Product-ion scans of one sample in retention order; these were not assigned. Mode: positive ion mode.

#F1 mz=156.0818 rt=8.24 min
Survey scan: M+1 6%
mz,intensity
110.0745,999
83.0629,656
93.0472,392
82.0541,212
56.0502,103
95.0616,96
81.0451,93
68.0509,51
84.0843,30
66.0360,25
111.0572,20
54.0349,14

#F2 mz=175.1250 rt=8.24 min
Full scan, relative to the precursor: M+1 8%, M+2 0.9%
mz,intensity
70.0666,999
60.0566,106
116.0726,28
130.0995,23
72.0819,19
71.0500,17
43.0304,12
112.0875,12

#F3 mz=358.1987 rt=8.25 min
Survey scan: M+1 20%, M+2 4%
mz,intensity
184.0793,999
70.0678,331
175.1243,112
86.0975,55
125.0032,32
60.0598,25
127.0400,18
98.9887,14
130.1059,14
112.0875,11
116.0787,11
341.1000,11

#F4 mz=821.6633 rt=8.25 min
mz,intensity
821.6713,999
184.0831,632
52.0716,183
86.0988,183
204.0961,183
231.0099,183
267.0564,183
403.2860,183
590.3568,183
661.5540,183
710.5931,183
723.8412,183
803.4240,183
185.0224,92
187.8066,92
198.0224,92
217.9190,92
232.9256,92
234.1046,92
241.8660,92
404.3705,92
404.9415,92
416.2381,92
428.7109,92
430.4936,92
432.8616,92
435.7025,92
436.3892,92
442.3663,92
562.0220,92
569.9156,92
571.4432,92
572.2599,92
572.7744,92
584.6205,92
591.6859,92

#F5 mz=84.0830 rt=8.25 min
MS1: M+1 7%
mz,intensity
56.0524,999
84.0817,932
42.0387,373
55.0583,373
67.0552,373
43.0175,186
41.0433,160
44.9053,160
49.9012,160
54.0101,160
57.9730,160
61.0759,160
62.9216,160
63.0800,160
65.8957,160
66.0235,160
68.0544,160
69.0586,160
70.0090,160
71.9496,160
73.9058,160
74.8986,160
75.0848,160
78.9698,160

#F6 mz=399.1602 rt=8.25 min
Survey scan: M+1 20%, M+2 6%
mz,intensity
250.1027,999
136.0671,619
97.0298,429
102.0590,291
298.1063,120
145.0364,48
56.0492,29
163.0469,29
61.0122,18
69.0364,18
74.0617,18
127.0210,18
264.1089,18
84.0508,12
100.0796,12
190.0746,12
232.0900,12

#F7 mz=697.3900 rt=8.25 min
mz,intensity
250.1050,999
136.0703,394
655.7797,394
97.0284,295
49.0087,197
56.0513,197
102.0590,197
147.1171,197
338.9622,197
449.1344,197
656.1721,197
661.3445,197
664.3441,197
175.1244,98
191.2389,98
193.9498,98
199.1057,98
204.8035,98
219.9257,98
221.8829,98
223.1407,98
224.1137,98
226.1655,98
235.0841,98
235.8022,98
386.1932,98
389.2039,98
389.8502,98
389.9834,98
393.7977,98
408.3538,98
492.2079,98
496.2539,98
497.1810,98
498.9311,98
499.3268,98

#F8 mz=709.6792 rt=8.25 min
mz,intensity
655.7725,999
106.0528,949
655.5746,678
655.9741,609
707.5396,376
661.3735,374
707.2443,326
707.3976,282
661.5759,264
102.0590,235
635.3448,231
661.1675,209
635.5610,199
60.0468,188
657.9697,179
707.1023,176
694.9571,163
656.1757,158
217.0921,143
84.0456,130
638.7501,125
656.3809,115
86.0975,113
638.5547,109
129.1092,99
661.7783,81
70.0666,73
635.1465,65
657.7750,59
658.1716,58
514.2817,57
101.0746,48
619.3257,47
652.1678,47
187.0717,44
130.0531,34

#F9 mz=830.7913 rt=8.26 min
mz,intensity
830.7890,999
810.4505,107
810.6306,107
655.5710,85
655.9849,85
810.7786,85
655.7761,64
661.3699,64
707.4013,64
106.0528,43
129.1028,43
184.0774,43
204.0982,43
378.4250,43
656.1757,43
661.1747,43
661.5723,43
692.7803,43
694.8237,43
694.9460,43
707.5284,43
710.1139,43
713.0117,43
745.4273,43
745.6575,43
763.4073,43
765.0896,43
773.6616,43
773.9235,43
774.1855,43
779.6030,43
784.4291,43
789.1122,43
805.7882,43
805.9598,43
806.1313,43

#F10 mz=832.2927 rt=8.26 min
mz,intensity
832.2844,999
355.0801,75
830.7890,75
830.4690,60
70.0666,45
84.0830,45
829.7240,45
830.6270,45
86.1054,30
129.1108,30
226.1190,30
302.1064,30
439.0680,30
503.1244,30
635.9827,30
748.4078,30
752.3538,30
769.9213,30
784.1024,30
798.3970,30
823.4128,30
826.4442,30
826.7068,30
828.9469,30
829.1209,30
829.2706,30
829.4123,30
313.1811,15
320.9738,15
323.3120,15
327.2128,15
693.1059,15
725.8809,15
727.8322,15
731.4233,15
731.9251,15

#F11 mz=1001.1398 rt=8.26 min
mz,intensity
1001.1468,999
832.1263,655
832.2925,266
831.9601,139
53.0477,69
120.1397,69
389.2400,69
429.4505,69
543.2343,69
738.8690,69
802.6755,69
832.4750,69
832.6290,69
895.6115,69
238.0997,35
307.9504,35
317.3759,35
337.4115,35
352.7614,35
354.6724,35
358.6615,35
363.4415,35
812.2399,35
814.7892,35
826.7108,35
828.0569,35
829.2787,35
829.6309,35
831.7817,35
832.8034,35
833.7324,35
836.2178,35
838.4951,35
839.9648,35
845.7382,35
846.5516,35

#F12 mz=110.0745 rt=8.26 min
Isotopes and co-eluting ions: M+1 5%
mz,intensity
83.0629,999
56.0492,964
82.0541,519
93.0486,404
66.0361,280
81.0464,279
69.0469,124
110.0716,110
67.0437,87
54.0339,69
42.0342,53
43.0443,35
40.0179,18
45.0202,18
47.9393,18
51.9703,18
52.9076,18
54.9311,18
57.9024,18
61.9887,18
64.9001,18
65.0202,18
68.0138,18
72.0521,18
73.0589,18
75.9531,18
79.8766,18
80.8757,18
85.9450,18
88.9081,18
90.0981,18
90.9874,18
92.0508,18
93.9509,18
95.0219,18
96.0246,18

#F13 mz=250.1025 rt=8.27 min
mz,intensity
97.0312,999
136.0621,593
41.0388,262
186.0294,262
70.0666,200
84.0830,200
176.0592,200
250.1050,200
56.0534,131
57.0362,131
58.9972,131
66.0189,131
72.0796,131
76.0266,131
83.0616,131
95.1028,131
100.0416,131
112.0250,131
124.0779,131
128.0399,131
140.0216,131
152.0656,131
168.1048,131
207.1169,131
219.9653,131
236.0353,131
43.0230,69
49.0491,69
124.9624,69
126.9149,69
128.9384,69
130.1733,69
131.0326,69
133.0220,69
134.9073,69
149.1200,69

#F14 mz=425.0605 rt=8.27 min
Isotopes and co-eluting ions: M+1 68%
mz,intensity
122.0745,999
303.9902,157
126.0409,57
224.0296,57
81.0464,43
147.1171,43
260.8643,43
60.0065,29
130.0948,29
152.1072,29
165.0214,29
173.0975,29
175.1207,29
180.9334,29
184.0755,29
196.1776,29
202.0374,29
221.8431,29
247.1003,29
253.1278,29
261.0278,29
266.1226,29
267.0771,29
276.1002,29
278.9260,29
305.0349,29
345.1090,29
386.1325,29
145.1176,15
152.9281,15
156.0689,15
166.9497,15
170.9042,15
171.0843,15
171.2148,15
172.8055,15

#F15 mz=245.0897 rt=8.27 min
mz,intensity
185.0626,999
42.0351,666
98.9762,666
139.0637,666
70.0631,333
79.0547,333
80.0525,333
87.0744,333
102.9711,333
109.0155,333
111.0276,333
112.0057,333
137.0459,333
138.0926,333
142.0360,333
154.1157,333
156.0162,333
177.8446,333
188.0108,333
196.8238,333
197.0999,333
209.1850,333
228.2160,333
160.1491,285
166.0430,285
166.8607,285
167.1749,285
168.0647,285
168.7924,285
170.1078,285
170.9317,285
171.7872,285
174.8790,285
176.0686,285
180.1064,285
181.0487,285

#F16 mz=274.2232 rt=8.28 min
mz,intensity
84.0856,999
112.1143,999
158.1033,999
194.1906,999
197.0092,999
200.1382,999
274.2235,999
46.0673,500
69.0726,500
72.0784,500
76.0291,500
96.0384,500
97.0284,500
110.0731,500
115.0815,500
129.1140,500
140.0781,500
144.1087,500
158.9580,500
172.9496,500
184.0812,500
187.1062,500
211.0837,500
211.1960,500
261.2503,500
180.8861,428
182.1206,428
182.9580,428
184.9842,428
185.1735,428
187.9762,428
188.9427,428
191.1164,428
192.0832,428
192.8007,428
196.1186,428

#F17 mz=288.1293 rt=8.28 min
mz,intensity
156.0847,999
110.0760,749
57.0734,500
86.0975,500
168.9714,500
200.9820,500
211.0122,500
228.9788,500
46.0654,250
69.0493,250
70.0643,250
83.0578,250
84.0843,250
106.0875,250
123.0734,250
126.0582,250
129.0964,250
130.0931,250
142.0511,250
149.0959,250
203.1055,250
205.0912,250
209.0854,250
217.1956,250
172.9626,214
173.1031,214
174.0269,214
177.0228,214
177.1686,214
178.0733,214
180.9807,214
184.9689,214
186.0945,214
187.7912,214
188.1728,214
188.8520,214

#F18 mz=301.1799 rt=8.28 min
mz,intensity
85.0769,999
156.1497,999
70.0666,666
72.0831,666
146.0350,666
86.0962,333
118.0829,333
130.0675,333
147.9176,333
153.8768,333
184.0774,333
200.9322,333
206.1371,333
209.0671,333
210.8959,333
213.1120,333
216.8602,333
217.9834,333
218.9118,333
222.9916,333
239.1026,333
249.0437,333
257.1099,333
278.2035,333
293.1094,333
200.1720,285
203.0114,285
209.9438,285
210.7693,285
211.9851,285
214.0054,285
215.9712,285
225.8486,285
226.2648,285
226.7894,285
227.0180,285

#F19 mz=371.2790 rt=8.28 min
mz,intensity
129.0565,999
71.0867,500
111.0499,500
139.0421,500
158.0468,500
197.1749,500
225.1627,500
57.0723,250
83.0488,250
101.0393,250
109.8785,250
114.0331,250
147.0711,250
152.8465,250
178.9427,250
184.0889,250
239.1373,250
243.1792,250
257.1978,250
263.2964,250
296.1272,250
299.1433,250
304.3235,250
309.2243,250
313.1165,250
322.1784,250
330.9144,250
340.9158,250
347.1929,250
354.0480,250
253.3134,214
255.0364,214
256.8418,214
257.3037,214
257.8631,214
284.8910,214

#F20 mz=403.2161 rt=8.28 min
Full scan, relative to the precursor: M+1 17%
mz,intensity
258.1995,999
403.2183,803
305.0349,602
332.1350,602
109.9242,401
147.0694,401
229.1532,401
242.1655,401
288.1477,401
298.1597,401
323.0266,401
357.2231,401
359.2313,401
72.0819,201
102.8499,201
111.0454,201
116.8795,201
130.0867,201
134.1753,201
179.8839,201
186.8276,201
187.1082,201
195.1004,201
196.2367,201
212.1222,201
228.1799,201
241.0907,201
246.1534,201
249.1302,201
250.1649,201
253.0585,201
256.0969,201
256.8598,201
280.1195,201
283.2590,201
285.2137,201

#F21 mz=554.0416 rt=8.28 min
mz,intensity
376.0966,999
394.1017,666
456.0708,666
125.8327,333
132.1078,333
136.0425,333
142.0863,333
147.1205,333
155.8881,333
165.0340,333
168.0665,333
178.0920,333
182.0903,333
184.0660,333
194.0164,333
222.9623,333
234.8880,333
244.1642,333
253.1211,333
258.2379,333
260.1044,333
278.1121,333
278.2246,333
305.1772,333
311.6881,333
351.7749,333
356.1189,333
363.1067,333
367.0809,333
394.6934,333
404.7182,333
405.8159,333
408.1976,333
408.6548,333
416.0203,333
433.1161,333

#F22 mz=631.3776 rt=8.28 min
mz,intensity
70.0690,999
147.1205,999
169.1358,999
269.8495,999
530.0104,999
157.0959,500
158.0291,500
163.9004,500
166.0231,500
186.9736,500
197.1275,500
198.9133,500
221.0881,500
238.1690,500
240.1381,500
272.2628,500
279.0809,500
347.4312,500
350.7529,500
365.3086,500
369.2598,500
370.1569,500
371.1201,500
374.8793,500
380.7935,500
397.9528,500
399.1705,500
414.7257,500
419.3089,500
426.1947,500
432.8559,500
436.6800,500
446.9955,500
511.1853,500
511.3982,500
522.7750,500

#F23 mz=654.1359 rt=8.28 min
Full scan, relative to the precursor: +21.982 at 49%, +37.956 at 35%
mz,intensity
508.0350,999
70.0666,666
85.9685,666
86.0975,666
115.1192,666
507.2117,666
533.8644,666
109.0786,333
119.0685,333
129.1092,333
153.0481,333
164.9221,333
174.9923,333
181.9576,333
184.0812,333
187.1351,333
214.8079,333
219.1739,333
234.8342,333
238.1322,333
241.1387,333
269.1574,333
333.7505,333
348.0943,333
352.0833,333
427.9170,333
438.7029,333
439.5392,333
467.2888,333
469.8990,333
473.2805,333
474.8380,333
478.2341,333
502.1854,333
502.4216,333
503.8938,333

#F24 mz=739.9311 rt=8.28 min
mz,intensity
381.2352,999
508.0223,999
57.0649,500
70.0643,500
85.9190,500
86.0962,500
154.8301,500
154.9385,500
156.0865,500
164.8445,500
181.2038,500
197.1354,500
216.1096,500
217.0900,500
227.0879,500
253.9513,500
258.0008,500
261.8936,500
268.1117,500
369.9568,500
382.3611,500
388.8712,500
392.0426,500
406.2181,500
413.3673,500
416.4275,500
441.0048,500
469.5030,500
479.7474,500
515.5350,500
519.3488,500
520.2780,500
560.7601,500
566.0038,500
568.7153,500
582.4411,500

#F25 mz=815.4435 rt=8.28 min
mz,intensity
70.0655,999
155.0820,666
86.1040,333
132.1368,333
147.1103,333
184.0870,333
241.2675,333
308.2982,333
390.2665,333
438.0437,333
454.1819,333
490.9334,333
493.0189,333
502.5287,333
512.1740,333
523.4950,333
533.0074,333
567.5328,333
578.2227,333
583.2045,333
593.1843,333
607.6126,333
610.3768,333
622.1653,333
632.5742,333
641.9507,333
661.5288,333
700.9011,333
720.4349,333
740.0039,333
740.1645,333
752.3345,333
782.9497,333
792.4990,333
801.7241,333
806.2749,333

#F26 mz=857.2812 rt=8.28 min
mz,intensity
45.0212,999
70.0666,999
182.1491,999
822.0945,999
828.1378,999
828.3157,999
130.1444,500
190.9144,500
254.0543,500
269.8380,500
337.2075,500
354.1829,500
413.9876,500
480.7638,500
509.7406,500
587.8430,500
611.5926,500
630.3351,500
668.2219,500
684.5853,500
685.3504,500
699.8374,500
717.0853,500
740.0269,500
747.5775,500
758.9444,500
774.0681,500
784.3818,500
796.2580,500
802.4645,500
803.6791,500
808.1595,500
808.3873,500
809.2307,500
815.4593,500
815.6158,500

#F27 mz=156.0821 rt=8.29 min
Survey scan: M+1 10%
mz,intensity
110.0746,999
83.0629,625
93.0472,366
82.0541,193
56.0513,102
95.0630,85
81.0464,85
68.0509,45
66.0349,24
111.0587,14
54.0349,10

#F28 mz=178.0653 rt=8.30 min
mz,intensity
89.0100,999
118.9318,999
136.9370,999
52.0817,500
57.0350,500
59.0522,500
61.0132,500
71.0712,500
72.0400,500
86.0621,500
88.0223,500
95.0354,500
96.0464,500
107.9701,500
109.8548,500
134.0335,500
142.0374,500
148.1106,500
159.9568,500
115.8530,428
116.0663,428
117.9758,428
118.1300,428
119.1050,428
121.9609,428
122.0680,428
126.9685,428
137.8859,428
138.1501,428
140.1627,428
147.8627,428
148.9189,428
151.1188,428
151.9388,428
153.8033,428
154.8927,428

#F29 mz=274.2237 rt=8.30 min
mz,intensity
112.1125,999
84.0815,749
102.0588,749
58.0639,500
200.1378,500
238.9304,500
86.0987,250
107.0143,250
118.9118,250
123.0576,250
128.0778,250
129.1489,250
132.0445,250
144.1084,250
157.0938,250
168.1336,250
178.0898,250
179.8213,250
184.0580,250
186.0692,250
214.1921,250
217.1600,250
220.9268,250
228.0839,250
231.2189,250
241.2125,250
257.2018,250
175.1240,214
180.2022,214
182.0520,214
182.1658,214
182.9386,214
183.0508,214
185.1234,214
186.9310,214
190.1013,214

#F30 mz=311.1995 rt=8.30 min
mz,intensity
57.0722,999
78.0196,999
110.0743,999
59.0478,500
85.0456,500
101.0250,500
102.0943,500
123.0513,500
127.0461,500
128.0762,500
140.1078,500
140.9992,500
144.0106,500
149.0939,500
153.0791,500
161.0643,500
180.9784,500
195.0588,500
198.0101,500
199.0795,500
209.1297,500
223.9786,500
236.0694,500
240.9506,500
255.1481,500
258.9583,500
275.1756,500
278.1279,500
228.1200,428
231.0501,428
231.1761,428
231.7513,428
232.1665,428
234.9587,428
235.7607,428
237.1200,428

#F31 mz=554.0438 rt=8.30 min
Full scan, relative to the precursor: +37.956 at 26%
mz,intensity
70.0689,999
147.1168,999
208.1107,999
376.0959,999
456.0609,999
74.0543,500
129.9967,500
139.0568,500
178.9009,500
182.0785,500
182.8417,500
248.0749,500
251.2125,500
271.2498,500
309.8962,500
359.2705,500
373.1445,500
380.2198,500
382.0059,500
394.1093,500
421.1606,500
454.8102,500
455.9379,500
457.9687,500
471.0717,500
478.3438,500
479.1156,500
509.2986,500
512.0807,500
513.0257,500
396.0703,428
398.1791,428
399.9422,428
400.3892,428
401.2164,428
403.9177,428

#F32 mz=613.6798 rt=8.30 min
mz,intensity
355.0820,999
231.0480,759
484.1337,629
356.0891,515
409.1087,353
410.1014,353
485.1361,353
177.0355,265
538.1549,265
596.1681,265
613.6819,265
235.0319,177
313.3546,177
467.1116,177
482.6536,177
539.1432,177
595.1940,177
70.0771,88
145.0615,88
180.0400,88
181.0711,88
182.0842,88
243.0604,88
266.0326,88
290.0515,88
323.0183,88
329.1955,88
340.0905,88
415.2975,88
418.0486,88
421.0884,88
422.1071,88
425.7066,88
426.9776,88
438.1399,88
466.1250,88

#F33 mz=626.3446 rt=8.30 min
mz,intensity
355.0873,999
84.0828,666
253.8568,666
56.0470,333
70.0712,333
80.8869,333
104.0504,333
129.1041,333
161.0857,333
175.1203,333
184.0771,333
193.9651,333
235.0276,333
260.7684,333
261.7816,333
283.3247,333
287.3556,333
295.1914,333
314.0167,333
320.7163,333
356.1023,333
365.2085,333
371.1275,333
375.7280,333
389.4693,333
414.9710,333
433.7707,333
468.1236,333
479.0110,333
484.1491,333
486.5517,333
488.1961,333
495.9054,333
504.8492,333
509.9744,333
516.9677,333

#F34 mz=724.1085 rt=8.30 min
mz,intensity
70.0665,999
257.1613,999
718.4092,999
53.0107,500
79.8802,500
86.0974,500
93.8853,500
104.0561,500
106.0540,500
130.0897,500
132.9812,500
157.1044,500
168.1518,500
184.0523,500
200.7904,500
204.0917,500
218.1199,500
253.8948,500
278.9958,500
321.3786,500
337.0159,500
340.6946,500
372.0947,500
401.9881,500
430.6853,500
444.1378,500
465.9248,500
466.9507,500
470.0229,500
481.3300,500
490.2103,500
501.7278,500
509.9490,500
541.2468,500
557.4260,500
566.2836,500

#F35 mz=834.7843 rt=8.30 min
mz,intensity
709.9775,999
744.2368,999
810.4528,999
250.0200,500
256.0266,500
268.0973,500
295.3508,500
309.2014,500
352.0879,500
353.1567,500
355.0873,500
355.9034,500
367.6647,500
371.2141,500
383.6640,500
384.8900,500
387.2288,500
411.8649,500
420.1459,500
433.3815,500
465.7428,500
474.0014,500
490.0485,500
530.0094,500
565.6651,500
581.1010,500
590.8305,500
593.1728,500
616.7460,500
624.1076,500
625.2457,500
627.7186,500
657.6691,500
788.9487,500
802.8331,500
805.1205,500

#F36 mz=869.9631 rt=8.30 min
mz,intensity
834.7780,999
834.6115,451
835.1232,451
204.0917,338
828.2898,338
834.9445,338
70.0653,226
222.1023,226
272.9236,226
622.4235,226
801.3287,226
818.4824,226
827.9542,226
828.1442,226
831.9664,226
834.4451,226
835.2856,226
841.7888,226
842.5270,226
865.4473,226
865.6292,226
335.8894,113
338.8243,113
345.7691,113
346.8493,113
354.6822,113
355.8265,113
357.1613,113
357.6714,113
371.3549,113
376.0468,113
380.2746,113
384.1101,113
707.3886,113
707.6129,113
708.2261,113

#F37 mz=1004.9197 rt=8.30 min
mz,intensity
828.1240,999
433.3932,666
442.0789,666
544.6721,666
617.9472,666
760.1281,666
828.2858,666
872.0417,666
922.9512,666
993.5641,666
1004.9191,666
459.8594,333
471.2547,333
472.7050,333
474.7697,333
477.8921,333
480.2360,333
481.2221,333
483.9048,333
485.8947,333
504.6976,333
505.3956,333
507.8091,333
508.7850,333
509.5207,333
510.5077,333
514.8226,333
518.0099,333
522.7932,333
530.9805,333
544.7902,333
545.5843,333
546.7404,333
549.2835,333
579.4286,333
593.0667,333

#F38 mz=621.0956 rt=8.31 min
mz,intensity
106.0526,999
102.0574,701
60.0456,545
84.0442,515
129.1041,450
70.0653,413
86.0974,250
104.0547,159
101.0758,136
183.1553,133
130.0512,132
217.0875,122
585.2721,106
615.9365,102
226.1291,99
213.0951,91
88.0421,85
187.0790,85
199.0795,85
44.0504,71
244.1395,60
215.1475,58
87.0585,54
56.0522,52
543.3020,45
586.2687,44
240.1398,43
274.1089,41
313.1979,41
115.0903,40
619.3314,38
200.1119,33
209.1033,33
514.2743,33
195.1216,31
211.1507,31

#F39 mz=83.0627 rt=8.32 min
mz,intensity
42.0378,999
56.0545,666
67.0161,333
43.9852,285
45.9510,285
47.0078,285
49.9210,285
53.9719,285
55.0562,285
68.9465,285
70.9138,285
71.1045,285
73.0324,285
73.8780,285
76.8856,285
78.9048,285
80.8757,285
81.0122,285
83.0603,285

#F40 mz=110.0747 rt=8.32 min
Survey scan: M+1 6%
mz,intensity
93.0472,999
83.0629,785
56.0524,732
66.0349,413
82.0528,269
81.0464,162
69.0481,108
42.0323,54
54.0307,54
68.0416,54
40.0535,46
40.9938,46
43.0479,46
44.0691,46
45.0391,46
46.0043,46
47.8974,46
48.9015,46
49.0589,46
50.0452,46
50.9460,46
52.0260,46
55.0020,46
58.0886,46
59.9771,46
60.9925,46
62.0938,46
63.9930,46
67.0138,46
74.9022,46
78.0272,46
79.0422,46
79.9029,46
84.0520,46
88.9001,46
90.0074,46

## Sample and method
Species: Homo sapiens
Acquired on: ABI Sciex 6600 TripleTOF
Preparation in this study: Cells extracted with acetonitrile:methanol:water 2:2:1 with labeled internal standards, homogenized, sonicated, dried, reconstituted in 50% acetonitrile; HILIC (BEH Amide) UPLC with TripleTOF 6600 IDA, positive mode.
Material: breast cancer cells
Strain: MCF-7
Genotype: wild type
Run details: chromatography: Reversed phase; ACQUITY UPLC BEH Amide (100 x 2.1mm,1.7um); sample source: MCF-7 cell
Title: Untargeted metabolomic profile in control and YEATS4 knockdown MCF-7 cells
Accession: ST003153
